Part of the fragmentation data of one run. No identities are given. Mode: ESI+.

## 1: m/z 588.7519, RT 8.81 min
    81.031 <87>
    101.089 <20>
    117.090 <100>
    157.103 <35>
    175.135 <43>
    184.894 <37>
    186.126 <70>
    215.146 <60>
    233.174 <42>
    244.167 <24>
    247.834 <38>
    272.179 <21>
    273.195 <27>
    291.223 <19>
    302.212 <28>
    505.337 <24>
    545.376 <35>
    563.386 <25>

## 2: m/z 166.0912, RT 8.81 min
    84.045 <4>
    124.088 <100>
    125.083 <11>
    148.088 <9>

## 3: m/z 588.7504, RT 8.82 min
    81.032 <27>
    99.080 <20>
    117.092 <100>
    175.138 <24>
    186.123 <37>
    215.146 <39>
    244.167 <35>
    267.177 <25>
    273.189 <53>
    299.143 <27>
    351.228 <21>
    360.257 <22>
    380.261 <22>
    447.289 <20>
    465.241 <21>
    486.338 <21>
    583.078 <20>
    583.416 <25>
    584.175 <21>
    586.288 <19>

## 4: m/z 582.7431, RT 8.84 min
    81.033 <100>
    87.043 <25>
    101.092 <36>
    117.092 <61>
    175.132 <37>
    186.121 <25>
    195.149 <28>
    200.124 <27>
    212.902 <29>
    215.171 <29>
    218.919 <25>
    233.180 <29>
    244.166 <53>
    263.961 <33>
    273.193 <50>
    280.262 <33>
    285.853 <37>
    302.214 <49>
    331.938 <27>
    353.793 <31>
    362.350 <25>
    389.273 <35>
    423.335 <26>
    441.336 <29>
    472.756 <31>
    565.553 <29>
    580.225 <37>
    580.391 <27>

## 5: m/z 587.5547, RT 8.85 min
    81.031 <5>
    117.091 <4>
    186.126 <4>
    215.142 <3>
    226.940 <1>
    233.175 <2>
    244.169 <2>
    267.179 <1>
    273.185 <3>
    299.144 <1>
    349.259 <1>
    363.909 <2>
    387.238 <1>
    389.257 <2>
    409.268 <2>
    467.317 <1>
    505.340 <1>
    563.374 <2>
    573.625 <1>
    587.552 <100>

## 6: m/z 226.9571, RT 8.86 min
    90.976 <100>
    92.980 <4>
    116.978 <5>
    125.122 <8>
    158.962 <36>
    167.013 <6>
    182.903 <5>
    184.989 <7>
    186.092 <6>

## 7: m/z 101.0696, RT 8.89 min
    83.084 <8>
    98.008 <4>
    101.072 <100>

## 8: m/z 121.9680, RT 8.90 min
    82.069 <9>
    121.968 <100>

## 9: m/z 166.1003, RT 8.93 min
    83.061 <5>
    124.087 <100>
    125.075 <5>
    125.091 <5>
    148.091 <8>
    166.100 <77>

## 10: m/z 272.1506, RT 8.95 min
    135.006 <21>
    161.087 <9>
    169.034 <14>
    172.128 <11>
    215.106 <19>
    220.181 <10>
    228.151 <9>
    230.140 <99>
    231.126 <38>
    254.252 <11>
    270.212 <18>
    270.282 <100>
    270.328 <17>

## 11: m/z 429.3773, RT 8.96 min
    80.947 <6>
    81.028 <6>
    90.977 <30>
    91.965 <6>
    107.966 <10>
    137.097 <6>
    148.012 <6>
    158.970 <17>
    165.090 <15>
    166.083 <7>
    172.992 <6>
    173.102 <9>
    177.094 <18>
    189.132 <8>
    191.108 <16>
    206.123 <6>
    208.903 <8>
    216.919 <7>
    217.082 <6>
    219.138 <9>
    226.922 <13>
    226.958 <43>
    227.965 <8>
    290.205 <7>
    302.969 <6>
    313.939 <6>
    427.304 <100>
    429.377 <51>

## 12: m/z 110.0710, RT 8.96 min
    88.005 <15>
    97.011 <28>
    106.013 <14>
    110.073 <100>

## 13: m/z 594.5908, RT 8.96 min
    117.088 <11>
    133.086 <16>
    142.940 <10>
    175.130 <11>
    184.890 <27>
    185.898 <14>
    226.959 <14>
    229.060 <11>
    235.964 <16>
    236.241 <33>
    237.247 <22>
    263.940 <10>
    264.270 <100>
    265.270 <29>
    282.279 <21>
    283.286 <10>
    287.182 <18>
    310.315 <24>
    436.946 <11>
    504.928 <26>
    541.581 <10>
    557.052 <11>
    558.563 <22>
    576.574 <77>
    577.575 <38>
    578.599 <27>
    591.091 <11>
    591.406 <12>

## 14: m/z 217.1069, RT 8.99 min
    80.948 <25>
    90.974 <11>
    119.059 <5>
    134.080 <3>
    160.093 <3>
    178.115 <4>
    217.105 <100>

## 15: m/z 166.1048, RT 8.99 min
    124.054 <5>
    124.088 <100>
    125.074 <5>
    148.088 <10>
    149.073 <4>

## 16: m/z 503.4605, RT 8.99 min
    111.066 <18>
    117.091 <17>
    168.028 <16>
    168.957 <16>
    177.152 <15>
    182.897 <22>
    184.888 <100>
    199.177 <21>
    216.894 <17>
    233.005 <17>
    233.030 <22>
    234.021 <17>
    252.878 <18>
    268.857 <15>
    269.151 <22>
    270.977 <16>
    276.040 <17>
    291.065 <15>
    298.976 <17>
    320.868 <41>
    333.175 <15>
    346.787 <23>
    399.240 <16>
    457.281 <35>
    501.286 <30>
    501.337 <29>
    501.393 <17>
    503.461 <99>

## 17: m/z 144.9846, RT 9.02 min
    121.967 <100>
    131.963 <10>
    144.984 <29>

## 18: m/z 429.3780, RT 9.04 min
    81.071 <6>
    90.977 <54>
    132.986 <7>
    147.013 <7>
    159.116 <6>
    163.115 <9>
    165.068 <7>
    165.093 <38>
    169.037 <8>
    184.878 <9>
    190.902 <11>
    191.022 <8>
    200.121 <6>
    205.120 <9>
    219.142 <6>
    221.157 <7>
    226.955 <85>
    238.151 <7>
    248.866 <6>
    290.220 <6>
    295.159 <6>
    303.152 <6>
    359.149 <6>
    387.232 <7>
    427.238 <18>
    427.304 <84>
    427.364 <15>
    429.374 <100>

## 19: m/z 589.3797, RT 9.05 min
    88.054 <5>
    184.887 <9>
    352.800 <6>
    558.013 <6>
    587.418 <5>
    587.469 <7>
    587.555 <100>
    589.387 <16>

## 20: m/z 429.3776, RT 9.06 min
    87.971 <3>
    90.976 <11>
    95.059 <4>
    115.083 <3>
    124.032 <4>
    149.099 <6>
    158.959 <11>
    165.092 <36>
    175.121 <3>
    177.092 <4>
    187.112 <4>
    190.904 <4>
    191.109 <8>
    201.124 <3>
    205.130 <3>
    226.953 <31>
    233.156 <5>
    234.194 <4>
    247.206 <3>
    258.896 <4>
    312.831 <4>
    319.244 <4>
    369.729 <3>
    377.113 <3>
    379.031 <3>
    427.239 <13>
    427.304 <60>
    429.378 <100>

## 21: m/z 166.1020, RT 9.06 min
    124.088 <73>
    125.080 <7>
    148.088 <11>
    166.100 <100>

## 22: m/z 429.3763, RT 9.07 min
    90.977 <12>
    99.116 <2>
    135.119 <2>
    158.966 <3>
    163.110 <9>
    165.092 <55>
    166.095 <7>
    175.110 <3>
    177.094 <8>
    179.109 <3>
    187.116 <4>
    189.090 <2>
    191.022 <3>
    191.110 <4>
    192.110 <2>
    203.145 <3>
    205.124 <8>
    226.954 <16>
    275.207 <3>
    289.226 <5>
    303.235 <3>
    317.257 <3>
    351.725 <3>
    401.353 <2>
    427.223 <4>
    427.256 <5>
    427.309 <28>
    429.377 <100>

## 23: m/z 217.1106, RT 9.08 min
    80.947 <17>
    82.946 <7>
    90.976 <10>
    106.945 <6>
    134.094 <6>
    146.076 <4>
    148.926 <4>
    189.102 <4>
    190.106 <4>
    217.107 <100>

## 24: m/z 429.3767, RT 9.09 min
    85.100 <2>
    90.977 <3>
    125.023 <2>
    125.059 <2>
    149.098 <6>
    163.114 <3>
    165.093 <35>
    166.097 <3>
    175.110 <3>
    177.092 <3>
    187.109 <1>
    191.145 <2>
    192.111 <1>
    201.133 <3>
    205.121 <3>
    216.922 <2>
    219.141 <7>
    226.954 <13>
    233.153 <1>
    258.897 <2>
    261.192 <3>
    275.202 <2>
    289.217 <2>
    331.273 <2>
    375.310 <2>
    411.381 <2>
    427.307 <11>
    429.377 <100>

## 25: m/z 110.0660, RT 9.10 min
    87.006 <21>
    88.006 <23>
    97.013 <22>
    100.016 <22>
    106.014 <100>

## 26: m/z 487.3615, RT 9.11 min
    80.946 <6>
    87.978 <5>
    115.964 <6>
    123.079 <9>
    133.086 <5>
    133.099 <7>
    148.005 <5>
    159.040 <5>
    161.141 <6>
    169.031 <10>
    184.109 <6>
    184.886 <10>
    185.888 <5>
    205.108 <7>
    206.877 <7>
    226.953 <12>
    234.036 <10>
    253.046 <8>
    266.902 <8>
    266.981 <7>
    302.836 <10>
    303.107 <5>
    352.818 <6>
    360.834 <6>
    379.128 <6>
    468.349 <6>
    485.244 <6>
    487.367 <100>

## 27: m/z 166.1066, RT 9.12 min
    84.043 <4>
    107.057 <5>
    123.088 <4>
    124.087 <100>
    125.087 <9>
    148.088 <5>

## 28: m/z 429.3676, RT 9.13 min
    81.076 <9>
    85.063 <8>
    90.977 <48>
    95.087 <10>
    121.105 <8>
    149.096 <9>
    163.118 <10>
    165.070 <10>
    165.093 <82>
    166.095 <22>
    177.094 <16>
    177.127 <9>
    190.020 <10>
    190.103 <9>
    191.098 <9>
    205.122 <25>
    205.194 <9>
    218.914 <10>
    219.140 <13>
    226.953 <81>
    233.154 <16>
    255.098 <8>
    261.186 <14>
    276.223 <9>
    427.009 <9>
    427.182 <12>
    427.267 <23>
    427.305 <100>

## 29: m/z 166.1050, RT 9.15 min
    83.064 <5>
    124.088 <100>
    125.071 <8>
    125.091 <12>
    148.088 <11>
    151.009 <5>

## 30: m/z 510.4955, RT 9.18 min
    142.936 <4>
    175.958 <5>
    211.220 <6>
    216.924 <9>
    218.920 <5>
    233.030 <5>
    236.239 <32>
    237.226 <6>
    254.251 <8>
    259.007 <5>
    264.272 <30>
    265.272 <11>
    282.266 <5>
    283.288 <4>
    365.144 <4>
    462.476 <6>
    463.476 <6>
    474.468 <11>
    492.419 <5>
    492.481 <100>
    493.480 <31>
    493.575 <5>
    494.381 <5>
    494.495 <8>
    507.299 <5>
    507.354 <7>
    508.425 <7>

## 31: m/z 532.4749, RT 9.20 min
    84.090 <10>
    85.103 <9>
    90.976 <13>
    117.090 <9>
    143.029 <9>
    158.968 <12>
    177.091 <9>
    182.897 <10>
    190.026 <19>
    226.956 <32>
    271.103 <8>
    279.089 <8>
    282.283 <8>
    289.107 <7>
    289.185 <8>
    295.887 <11>
    297.102 <7>
    297.140 <8>
    310.922 <8>
    317.133 <7>
    347.918 <7>
    353.000 <7>
    363.898 <9>
    488.775 <12>
    530.351 <21>
    530.848 <15>
    530.958 <7>
    532.480 <100>

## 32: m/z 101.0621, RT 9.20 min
    83.088 <56>
    84.083 <100>

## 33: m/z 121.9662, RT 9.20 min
    82.064 <15>
    121.967 <100>

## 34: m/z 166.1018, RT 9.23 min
    84.046 <5>
    124.066 <4>
    124.088 <80>
    125.088 <5>
    148.088 <7>
    166.100 <100>

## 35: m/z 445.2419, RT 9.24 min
    107.965 <5>
    128.957 <5>
    139.077 <5>
    153.093 <8>
    170.006 <5>
    180.109 <6>
    181.084 <6>
    184.889 <5>
    184.980 <5>
    197.073 <5>
    213.984 <9>
    231.035 <9>
    276.908 <8>
    276.937 <7>
    305.875 <6>
    306.866 <8>
    306.895 <5>
    331.953 <8>
    332.874 <8>
    389.171 <6>
    399.239 <15>
    431.135 <6>
    431.207 <7>
    443.197 <5>
    443.221 <5>
    443.304 <41>
    443.336 <89>
    445.243 <100>

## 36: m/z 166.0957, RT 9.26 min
    83.061 <10>
    84.044 <12>
    124.088 <100>
    125.081 <5>
    148.082 <4>
    151.027 <4>

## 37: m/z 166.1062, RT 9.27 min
    83.060 <5>
    84.045 <6>
    123.082 <5>
    124.087 <100>
    125.068 <6>
    148.087 <9>

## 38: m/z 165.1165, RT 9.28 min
    83.062 <6>
    124.088 <100>
    125.075 <13>
    147.093 <5>
    148.087 <21>
    165.113 <67>

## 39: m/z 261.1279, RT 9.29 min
    90.977 <100>
    148.012 <68>
    158.963 <34>
    175.079 <60>
    177.861 <89>
    189.095 <49>
    191.899 <70>
    193.070 <60>
    203.118 <64>
    205.145 <51>
    214.131 <45>
    243.197 <36>

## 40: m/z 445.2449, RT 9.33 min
    80.949 <6>
    140.972 <7>
    153.099 <6>
    163.004 <6>
    179.073 <13>
    195.969 <6>
    196.977 <6>
    199.784 <6>
    216.922 <9>
    220.081 <8>
    243.024 <7>
    243.945 <6>
    263.956 <7>
    291.195 <6>
    307.169 <7>
    318.098 <7>
    323.089 <14>
    331.946 <13>
    386.258 <7>
    389.318 <6>
    429.370 <6>
    434.183 <6>
    443.073 <7>
    443.191 <8>
    443.271 <10>
    443.336 <92>
    443.491 <7>
    445.243 <100>

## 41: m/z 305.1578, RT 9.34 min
    80.947 <19>
    82.942 <16>
    91.055 <8>
    132.079 <7>
    148.008 <9>
    151.005 <4>
    155.963 <11>
    168.036 <20>
    169.038 <6>
    170.032 <14>
    190.020 <15>
    191.021 <13>
    212.230 <6>
    236.066 <4>
    247.130 <5>
    258.008 <20>
    263.263 <6>
    288.147 <5>
    305.159 <100>

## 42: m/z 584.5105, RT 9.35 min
    157.120 <13>
    158.081 <12>
    164.960 <10>
    189.018 <10>
    190.026 <9>
    196.965 <9>
    203.181 <10>
    222.114 <10>
    222.136 <9>
    223.099 <10>
    241.856 <10>
    247.953 <11>
    248.861 <13>
    265.250 <13>
    283.273 <21>
    331.945 <10>
    368.954 <12>
    376.089 <9>
    384.813 <9>
    487.256 <9>
    494.902 <12>
    508.917 <9>
    520.110 <10>
    581.388 <10>
    582.277 <13>
    582.377 <100>
    582.867 <62>
    584.504 <48>

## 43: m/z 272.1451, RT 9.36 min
    80.944 <17>
    87.976 <18>
    90.981 <20>
    134.996 <26>
    148.084 <31>
    149.073 <22>
    170.037 <14>
    174.109 <14>
    179.069 <18>
    188.122 <14>
    190.125 <22>
    212.109 <18>
    230.144 <100>
    231.142 <40>
    237.114 <14>
    253.070 <21>
    254.149 <18>
    270.286 <75>
    270.324 <19>

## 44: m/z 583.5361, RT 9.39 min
    87.043 <4>
    87.978 <6>
    95.085 <5>
    127.101 <6>
    135.117 <4>
    143.108 <5>
    167.144 <6>
    213.186 <4>
    226.953 <8>
    235.968 <7>
    247.244 <9>
    265.256 <59>
    266.260 <5>
    267.274 <5>
    283.266 <100>
    284.275 <30>
    288.222 <5>
    547.503 <8>
    548.508 <7>
    581.364 <5>
    581.417 <6>

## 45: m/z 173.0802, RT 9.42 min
    87.977 <7>
    89.070 <5>
    130.063 <24>
    133.067 <5>
    144.059 <9>
    155.050 <7>
    173.079 <100>

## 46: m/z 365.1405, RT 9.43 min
    80.947 <3>
    90.977 <28>
    91.979 <4>
    105.006 <3>
    111.044 <4>
    111.115 <3>
    119.076 <4>
    158.057 <4>
    158.966 <31>
    162.995 <3>
    180.079 <4>
    191.018 <3>
    208.062 <3>
    214.109 <3>
    219.105 <4>
    226.956 <38>
    240.067 <4>
    252.874 <9>
    258.997 <3>
    277.171 <4>
    297.138 <5>
    303.171 <5>
    306.174 <3>
    325.087 <3>
    329.289 <6>
    363.144 <7>
    363.285 <3>
    365.140 <100>

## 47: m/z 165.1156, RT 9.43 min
    81.890 <5>
    83.018 <5>
    107.062 <8>
    107.085 <6>
    110.084 <4>
    122.098 <5>
    123.090 <7>
    124.053 <9>
    124.087 <100>
    125.077 <15>
    148.092 <14>
    150.092 <7>
    165.115 <58>

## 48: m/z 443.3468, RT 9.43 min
    80.948 <6>
    90.976 <9>
    103.012 <7>
    123.044 <8>
    148.011 <6>
    170.036 <9>
    171.027 <6>
    172.991 <9>
    175.131 <6>
    195.977 <7>
    233.948 <7>
    239.096 <8>
    254.140 <8>
    263.960 <9>
    285.077 <6>
    310.313 <7>
    315.098 <9>
    353.216 <6>
    394.993 <7>
    399.212 <6>
    399.243 <9>
    401.280 <7>
    420.025 <9>
    424.897 <9>
    441.161 <8>
    441.215 <8>
    441.333 <8>
    443.340 <100>

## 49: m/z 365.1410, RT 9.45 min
    80.045 <4>
    90.977 <12>
    124.101 <6>
    147.017 <4>
    155.114 <4>
    158.964 <10>
    169.052 <6>
    184.886 <3>
    195.101 <3>
    195.970 <3>
    197.252 <3>
    226.173 <3>
    226.954 <37>
    229.044 <5>
    231.061 <3>
    251.129 <4>
    291.161 <3>
    293.110 <4>
    296.013 <3>
    306.128 <4>
    307.156 <5>
    318.152 <4>
    321.915 <3>
    326.957 <3>
    346.123 <4>
    363.157 <8>
    363.252 <3>
    365.139 <100>

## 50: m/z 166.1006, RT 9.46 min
    124.088 <86>
    125.073 <7>
    125.091 <8>
    166.100 <100>

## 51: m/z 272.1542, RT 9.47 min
    135.004 <11>
    148.088 <11>
    149.081 <8>
    156.954 <7>
    161.064 <7>
    175.039 <9>
    190.120 <6>
    203.219 <11>
    226.101 <9>
    230.143 <42>
    231.120 <8>
    231.146 <11>
    233.103 <7>
    238.113 <8>
    254.085 <4>
    254.238 <6>
    270.168 <6>
    270.248 <12>
    270.284 <19>
    272.152 <100>

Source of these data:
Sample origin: Homo sapiens
Instrument: impact
Sample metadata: method: C18 reverse phase, ESI positive, Maxis Impact HD; clinical group: healthy; material: feces; time: day 12; extract: ethanol-water (9:1)
Project: Malawi Legume Study
Tags: Stool, metabolomics
